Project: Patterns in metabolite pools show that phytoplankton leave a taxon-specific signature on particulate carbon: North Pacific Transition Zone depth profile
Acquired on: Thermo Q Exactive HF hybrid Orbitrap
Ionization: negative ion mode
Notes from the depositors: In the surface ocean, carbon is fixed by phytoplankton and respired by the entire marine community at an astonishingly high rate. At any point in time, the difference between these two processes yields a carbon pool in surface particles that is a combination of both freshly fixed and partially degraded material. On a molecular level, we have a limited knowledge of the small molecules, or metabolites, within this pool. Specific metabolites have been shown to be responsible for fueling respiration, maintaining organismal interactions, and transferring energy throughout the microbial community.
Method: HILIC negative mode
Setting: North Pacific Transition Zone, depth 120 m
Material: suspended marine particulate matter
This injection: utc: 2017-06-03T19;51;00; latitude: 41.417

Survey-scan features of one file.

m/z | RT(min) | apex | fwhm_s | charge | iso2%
118.040 | 17.11 | 2.5e5 | 5 | - | -
138.066 | 17.11 | 1.4e5 | 11 | - | -
147.067 | 17.11 | 1.3e5 | 8 | - | -
121.040 | 17.11 | 1.2e5 | 12 | - | -
111.055 | 17.11 | 1.2e5 | 8 | - | -
61.009 | 17.12 | 1.6e5 | 17 | - | -
350.868 | 17.12 | 7.5e4 | 5 | - | -
92.024 | 17.14 | 3.6e5 | 5 | - | -
68.013 | 17.14 | 3.3e5 | 13 | - | -
65.013 | 17.14 | 3.0e5 | 4 | - | -
60.957 | 17.14 | 2.5e5 | 7 | - | -
134.035 | 17.14 | 2.5e5 | 13 | - | -
95.024 | 17.14 | 2.2e5 | 7 | - | -
171.067 | 17.14 | 2.1e5 | 18 | - | -
159.067 | 17.14 | 2.1e5 | 7 | - | -
96.008 | 17.14 | 1.2e5 | 15 | - | -
171.138 | 17.15 | 1.3e5 | 32 | - | -
61.006 | 17.15 | 1.3e5 | 10 | - | -
348.870 | 17.17 | 3.0e5 | 42 | - | -
60.974 | 17.17 | 1.9e5 | 25 | - | -
116.934 | 17.18 | 3.9e5 | 15 | - | -
93.960 | 17.18 | 1.1e5 | 15 | - | -
223.798 | 17.18 | 1.0e5 | 10 | - | -
85.028 | 17.20 | 9.0e4 | 6 | - | -
227.550 | 17.21 | 1.9e5 | 12 | - | -
119.024 | 17.21 | 1.3e5 | 13 | - | -
196.928 | 17.21 | 1.0e5 | 5 | - | -
61.027 | 17.24 | 3.4e5 | 41 | - | -
195.931 | 17.24 | 7.6e4 | 6 | - | -
110.035 | 17.26 | 1.4e5 | 6 | - | -
163.062 | 17.27 | 2.9e5 | 13 | - | -
131.035 | 17.27 | 2.4e5 | 16 | - | -
130.040 | 17.27 | 2.0e5 | 15 | - | -
121.051 | 17.27 | 1.7e5 | 17 | - | -
175.062 | 17.27 | 1.7e5 | 12 | - | -
133.051 | 17.27 | 1.6e5 | 6 | - | -
111.019 | 17.27 | 1.5e5 | 6 | - | -
157.051 | 17.27 | 1.5e5 | 11 | - | -
177.078 | 17.27 | 1.4e5 | 7 | - | -
125.035 | 17.27 | 1.3e5 | 12 | - | -
145.051 | 17.29 | 4.5e5 | 8 | - | -
120.056 | 17.29 | 2.6e5 | 8 | - | -
118.040 | 17.29 | 2.5e5 | 7 | - | -
227.546 | 17.29 | 2.1e5 | 64 | - | -
186.078 | 17.29 | 1.6e5 | 20 | - | -
164.934 | 17.32 | 1.1e5 | 5 | - | -
147.067 | 17.32 | 1.1e5 | 7 | - | -
118.941 | 17.33 | 9.2e4 | 13 | - | -
60.974 | 17.35 | 2.0e5 | 5 | - | -
132.867 | 17.38 | 1.3e5 | 36 | - | -
114.019 | 17.38 | 9.2e4 | 10 | - | -
61.003 | 17.40 | 2.9e5 | 6 | - | -
138.019 | 17.40 | 8.9e4 | 16 | - | -
97.040 | 17.41 | 1.2e5 | 7 | - | -
97.972 | 17.44 | 2.0e5 | 17 | - | -
93.960 | 17.44 | 1.2e5 | 8 | - | -
101.035 | 17.46 | 1.6e5 | 53 | - | -
216.830 | 17.46 | 1.3e5 | 30 | - | -
98.973 | 17.46 | 9.0e4 | 10 | - | -
112.998 | 17.46 | 8.9e4 | 7 | - | -
89.023 | 17.47 | 1.8e5 | 44 | - | -
116.906 | 17.47 | 1.7e5 | 24 | - | -
135.982 | 17.47 | 1.4e5 | 27 | - | -
223.798 | 17.47 | 1.0e5 | 14 | - | -
117.040 | 17.49 | 2.3e5 | 10 | - | -
134.864 | 17.50 | 1.0e5 | 24 | - | -
118.040 | 17.52 | 1.6e5 | 8 | - | -
61.010 | 17.52 | 1.6e5 | 7 | - | -
157.015 | 17.55 | 2.0e5 | 13 | - | -
95.975 | 17.55 | 1.1e5 | 7 | - | -
143.070 | 17.55 | 9.2e4 | 7 | - | -
61.027 | 17.59 | 3.5e5 | 22 | - | -
195.931 | 17.59 | 8.7e4 | 14 | - | -
100.039 | 17.62 | 1.0e5 | 9 | - | -
118.040 | 17.64 | 2.6e5 | 5 | - | -
171.067 | 17.64 | 2.2e5 | 35 | - | -
175.062 | 17.64 | 2.1e5 | 7 | - | -
157.051 | 17.64 | 2.0e5 | 39 | - | -
147.067 | 17.64 | 1.4e5 | 5 | - | -
114.019 | 17.64 | 1.3e5 | 15 | - | -
125.035 | 17.64 | 1.2e5 | 11 | - | -
134.035 | 17.65 | 2.9e5 | 13 | - | -
122.035 | 17.65 | 2.7e5 | 12 | - | -
110.035 | 17.65 | 2.6e5 | 6 | - | -
108.019 | 17.65 | 2.6e5 | 5 | - | -
133.051 | 17.65 | 2.1e5 | 14 | - | -
159.067 | 17.65 | 2.1e5 | 11 | - | -
97.040 | 17.65 | 1.9e5 | 12 | - | -
189.078 | 17.65 | 1.8e5 | 5 | - | -
124.051 | 17.65 | 1.8e5 | 49 | - | -
90.009 | 17.65 | 1.5e5 | 7 | - | -
121.040 | 17.65 | 1.5e5 | 5 | - | -
138.066 | 17.65 | 1.4e5 | 12 | - | -
177.078 | 17.65 | 1.2e5 | 14 | - | -
196.928 | 17.65 | 7.7e4 | 9 | - | -
85.028 | 17.67 | 1.1e5 | 7 | - | -
152.917 | 17.68 | 1.0e5 | 15 | - | -
227.549 | 17.70 | 1.8e5 | 7 | - | -
95.975 | 17.70 | 1.7e5 | 5 | - | -
206.952 | 17.70 | 1.1e5 | 8 | - | -
165.019 | 17.73 | 1.0e5 | 12 | - | -
184.007 | 17.74 | 1.1e5 | 16 | - | -
143.915 | 17.74 | 1.1e5 | 12 | - | -
195.931 | 17.74 | 1.0e5 | 9 | - | -
117.928 | 17.76 | 3.3e5 | 12 | - | -
209.009 | 17.76 | 2.5e5 | 11 | - | -
99.925 | 17.76 | 2.0e5 | 20 | - | -
118.926 | 17.76 | 1.1e5 | 8 | - | -
121.051 | 17.77 | 2.8e5 | 17 | - | -
82.040 | 17.77 | 2.8e5 | 8 | - | -
61.009 | 17.77 | 1.8e5 | 21 | - | -
111.019 | 17.77 | 1.7e5 | 6 | - | -
134.894 | 17.79 | 1.9e5 | 15 | - | -
97.972 | 17.79 | 1.2e5 | 11 | - | -
92.024 | 17.80 | 4.4e5 | 12 | - | -
130.040 | 17.80 | 2.4e5 | 5 | - | -
150.067 | 17.80 | 1.7e5 | 13 | - | -
186.078 | 17.80 | 1.4e5 | 12 | - | -
95.975 | 17.80 | 1.4e5 | 15 | - | -
112.998 | 17.80 | 1.1e5 | 15 | - | -
152.917 | 17.83 | 9.2e4 | 6 | - | -
61.009 | 17.85 | 1.9e5 | 12 | - | -
72.992 | 17.88 | 9.9e4 | 7 | - | -
136.051 | 17.90 | 4.8e5 | 4 | - | -
82.029 | 17.90 | 4.5e5 | 6 | - | -
148.051 | 17.90 | 4.5e5 | 5 | - | -
131.036 | 17.90 | 4.4e5 | 3 | - | -
120.056 | 17.90 | 3.8e5 | 6 | - | -
65.013 | 17.90 | 3.7e5 | 7 | - | -
163.062 | 17.90 | 3.1e5 | 12 | - | -
111.055 | 17.90 | 3.0e5 | 5 | - | -
81.045 | 17.90 | 3.0e5 | 5 | - | -
107.024 | 17.90 | 2.8e5 | 32 | - | -
150.066 | 17.90 | 2.8e5 | 7 | - | -
125.035 | 17.90 | 2.3e5 | 4 | - | -
110.035 | 17.90 | 1.8e5 | 49 | - | -
111.019 | 17.90 | 1.4e5 | 19 | - | -
143.071 | 17.90 | 7.0e4 | 9 | - | -
173.104 | 17.91 | 1.2e5 | 15 | - | -
104.985 | 17.96 | 1.4e5 | 76 | - | -
129.091 | 17.97 | 1.5e5 | 186 | - | -
158.008 | 17.99 | 1.3e5 | 14 | - | -
118.903 | 17.99 | 1.2e5 | 55 | - | -
60.974 | 18.00 | 1.8e5 | 32 | - | -
138.019 | 18.00 | 9.0e4 | 15 | - | -
60.957 | 18.02 | 2.7e5 | 13 | - | -
61.004 | 18.02 | 1.6e5 | 8 | - | -
103.988 | 18.02 | 1.5e5 | 43 | - | -
152.917 | 18.02 | 9.8e4 | 6 | - | -
175.062 | 18.03 | 1.5e5 | 25 | - | -
112.936 | 18.03 | 1.4e5 | 13 | - | -
60.967 | 18.05 | 3.2e5 | 9 | - | -
108.019 | 18.05 | 1.8e5 | 11 | - | -
166.062 | 18.08 | 7.3e4 | 9 | - | -
118.040 | 18.11 | 2.7e5 | 17 | - | -
121.051 | 18.11 | 1.7e5 | 14 | - | -
111.055 | 18.12 | 1.2e5 | 7 | - | -
162.067 | 18.12 | 1.0e5 | 15 | - | -
223.798 | 18.12 | 1.0e5 | 7 | - | -
61.036 | 18.14 | 2.9e5 | 54 | - | -
61.009 | 18.14 | 1.8e5 | 13 | - | -
206.952 | 18.15 | 1.5e5 | 19 | - | -
117.018 | 18.17 | 1.4e5 | 17 | - | -
156.000 | 18.17 | 1.2e5 | 18 | - | -
61.027 | 18.18 | 2.6e5 | 21 | - | -
227.548 | 18.18 | 2.0e5 | 28 | - | -
99.019 | 18.18 | 9.7e4 | 9 | - | -
125.899 | 18.20 | 4.4e5 | 11 | - | -
61.027 | 18.21 | 3.4e5 | 48 | - | -
61.008 | 18.21 | 2.1e5 | 9 | - | -
61.004 | 18.21 | 1.9e5 | 11 | - | -
74.024 | 18.23 | 1.1e5 | 18 | - | -
150.067 | 18.24 | 1.3e5 | 8 | - | -
186.078 | 18.24 | 1.0e5 | 10 | - | -
184.007 | 18.27 | 1.4e5 | 5 | - | -
132.867 | 18.27 | 1.3e5 | 16 | - | -
216.830 | 18.27 | 1.2e5 | 14 | - | -
135.982 | 18.27 | 1.2e5 | 39 | - | -
95.975 | 18.30 | 1.2e5 | 17 | - | -
171.139 | 18.32 | 1.7e5 | 32 | - | -
125.899 | 18.33 | 4.8e5 | 13 | - | -
91.021 | 18.38 | 3.8e5 | 50 | - | -
87.019 | 18.38 | 8.9e4 | 7 | - | -
60.979 | 18.39 | 1.4e5 | 27 | - | -
156.000 | 18.39 | 1.2e5 | 4 | - | -
60.975 | 18.41 | 1.9e5 | 17 | - | -
138.019 | 18.41 | 1.2e5 | 15 | - | -
118.903 | 18.41 | 8.7e4 | 7 | - | -
82.040 | 18.42 | 1.5e5 | 34 | - | -
158.008 | 18.42 | 1.3e5 | 12 | - | -
346.872 | 18.44 | 3.7e5 | 73 | - | -
65.013 | 18.44 | 2.6e5 | 9 | - | -
65.997 | 18.44 | 2.6e5 | 7 | - | -
111.055 | 18.44 | 1.6e5 | 8 | - | -
108.019 | 18.44 | 1.5e5 | 31 | - | -
99.019 | 18.44 | 1.4e5 | 7 | - | -
83.993 | 18.44 | 1.1e5 | 5 | - | -
133.051 | 18.44 | 1.1e5 | 5 | - | -
134.035 | 18.47 | 3.8e5 | 5 | - | -
107.024 | 18.47 | 2.8e5 | 5 | - | -
